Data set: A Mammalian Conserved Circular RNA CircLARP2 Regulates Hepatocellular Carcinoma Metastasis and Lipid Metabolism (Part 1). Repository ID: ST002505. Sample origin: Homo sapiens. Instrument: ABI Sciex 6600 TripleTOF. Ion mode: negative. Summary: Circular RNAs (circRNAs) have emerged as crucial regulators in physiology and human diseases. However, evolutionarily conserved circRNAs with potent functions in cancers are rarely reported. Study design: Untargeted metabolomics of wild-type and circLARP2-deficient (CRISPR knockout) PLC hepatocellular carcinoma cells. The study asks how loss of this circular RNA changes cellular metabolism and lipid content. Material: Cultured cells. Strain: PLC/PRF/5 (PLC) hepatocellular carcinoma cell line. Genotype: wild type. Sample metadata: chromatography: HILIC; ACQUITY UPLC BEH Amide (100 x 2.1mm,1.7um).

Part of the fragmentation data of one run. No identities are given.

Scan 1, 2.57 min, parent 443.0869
61.986:333 74.002:333 74.013:333 85.032:666 163.046:666 171.060:333 192.048:999 397.041:333

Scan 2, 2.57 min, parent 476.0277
61.988:250 74.008:250 119.945:999 192.046:999 277.018:250 279.228:250 418.068:250

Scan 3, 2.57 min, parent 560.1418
74.006:250 146.965:250 171.063:250 192.051:999 226.049:250 281.251:250 289.103:250 380.083:250

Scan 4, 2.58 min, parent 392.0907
61.988:599 74.009:799 75.006:200 89.020:200 165.058:200 171.060:400 172.116:200 192.049:999 193.048:999 194.033:200 204.063:200 224.063:200 229.131:400 274.126:200

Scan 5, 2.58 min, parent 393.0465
59.017:142 61.986:71 71.998:71 74.004:925 76.004:71 128.008:71 149.025:71 158.057:71 171.061:71 174.057:71 192.024:71 192.049:999 193.040:71 193.056:71 194.041:142 194.053:71 204.065:71 225.065:71

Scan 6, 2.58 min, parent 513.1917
61.986:333 74.023:333 128.011:333 143.050:333 152.988:333 155.044:999 171.056:333 174.048:333 192.042:666 194.049:666 208.016:333 253.051:333 269.073:333 289.098:333 301.111:999 313.102:333 345.138:999 469.270:666

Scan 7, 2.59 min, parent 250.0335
42.006:79 45.993:158 61.991:999 66.012:79 92.030:158 92.032:79 103.055:316 107.037:395 116.994:79 134.046:237 147.044:395 150.054:79 150.061:79 161.030:79 165.052:79 178.051:237 179.053:79 235.125:158

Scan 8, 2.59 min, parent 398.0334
61.988:135 116.930:135 124.038:269 154.052:135 250.149:135 352.032:999

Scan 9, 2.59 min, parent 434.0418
61.988:333 71.992:666 74.008:999 116.913:333 171.058:333 192.046:999 196.044:333 310.017:333 352.027:333

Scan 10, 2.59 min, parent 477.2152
61.990:999 119.949:500 128.008:500 155.046:999 174.059:999 185.048:500 192.042:999 192.063:500 193.063:500 195.007:500 196.039:500 211.012:500 253.201:500 269.096:500 277.021:500 280.229:500 281.242:999 283.260:500

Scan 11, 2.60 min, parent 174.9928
59.012:500 116.927:999

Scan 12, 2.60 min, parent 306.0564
61.989:999

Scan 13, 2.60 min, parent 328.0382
59.012:178 61.990:999 110.027:356 111.020:356 126.967:178 166.014:178

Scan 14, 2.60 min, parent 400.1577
41.998:500 59.014:500 61.989:999 111.014:500 227.068:999 229.046:500 242.068:500 245.975:500 315.079:500 354.020:500 354.057:500

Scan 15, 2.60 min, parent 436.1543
140.003:500 174.057:999 196.035:500 227.073:500 239.230:500 375.217:500

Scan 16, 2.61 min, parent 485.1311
192.050:999 436.294:250

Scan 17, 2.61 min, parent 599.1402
192.044:599 200.055:200 243.055:400 257.023:200 289.098:400 311.084:200 326.056:400 398.078:999 467.084:400 467.096:200 599.136:599

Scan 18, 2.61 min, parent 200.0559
61.988:999 82.028:999

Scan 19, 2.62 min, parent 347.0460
42.001:333 61.991:666 110.027:999 111.023:666 133.003:333 140.041:333 152.035:333 160.037:333 164.032:666 174.022:666 175.006:333 215.003:666

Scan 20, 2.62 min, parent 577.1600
72.991:33 74.006:67 147.047:67 165.051:134 165.060:33 171.060:33 192.048:999 193.054:100 241.083:33 289.103:167 333.078:33

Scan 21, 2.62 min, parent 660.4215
165.051:87 171.056:87 171.102:708 192.048:649 197.118:87 281.249:350 289.105:175 333.081:87 660.425:999

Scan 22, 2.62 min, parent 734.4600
171.096:230 185.119:77 192.040:77 271.230:153 281.246:230 282.251:77 660.415:999 660.501:305 660.552:77 661.422:153 674.394:77 674.430:230 674.459:77 675.445:77 734.460:77

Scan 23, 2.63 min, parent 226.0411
59.014:333 61.988:999 117.032:333 147.030:666 158.057:333

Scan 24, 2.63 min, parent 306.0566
61.988:999

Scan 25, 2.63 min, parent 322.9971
42.002:250 59.015:500 78.921:999 88.037:250 147.037:250 147.047:250 164.032:250 165.051:250 190.959:500 191.048:250

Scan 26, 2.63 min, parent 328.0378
42.000:333 61.990:999 110.013:333 110.029:333 111.022:666 126.978:999 152.023:333 227.013:333

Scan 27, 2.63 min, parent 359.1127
59.015:999 83.013:333 87.009:666 92.931:999 99.953:333 114.933:333 267.173:666

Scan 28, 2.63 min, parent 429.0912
59.021:333 61.987:333 75.009:333 111.017:333 116.924:333 174.052:333 215.005:999 317.065:666 347.041:333 351.268:333

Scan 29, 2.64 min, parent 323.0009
59.014:500 78.919:999 99.959:250 110.021:500 111.020:749 134.051:250 135.040:250 190.963:500 223.174:250 265.148:250

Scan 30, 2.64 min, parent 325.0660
42.001:563 59.015:251 61.987:84 78.921:167 80.914:418 82.032:84 108.047:84 110.021:999 111.019:617 124.002:251 140.034:167 152.027:84 152.037:251 153.031:251 164.047:84 192.952:84 200.059:251 243.060:167
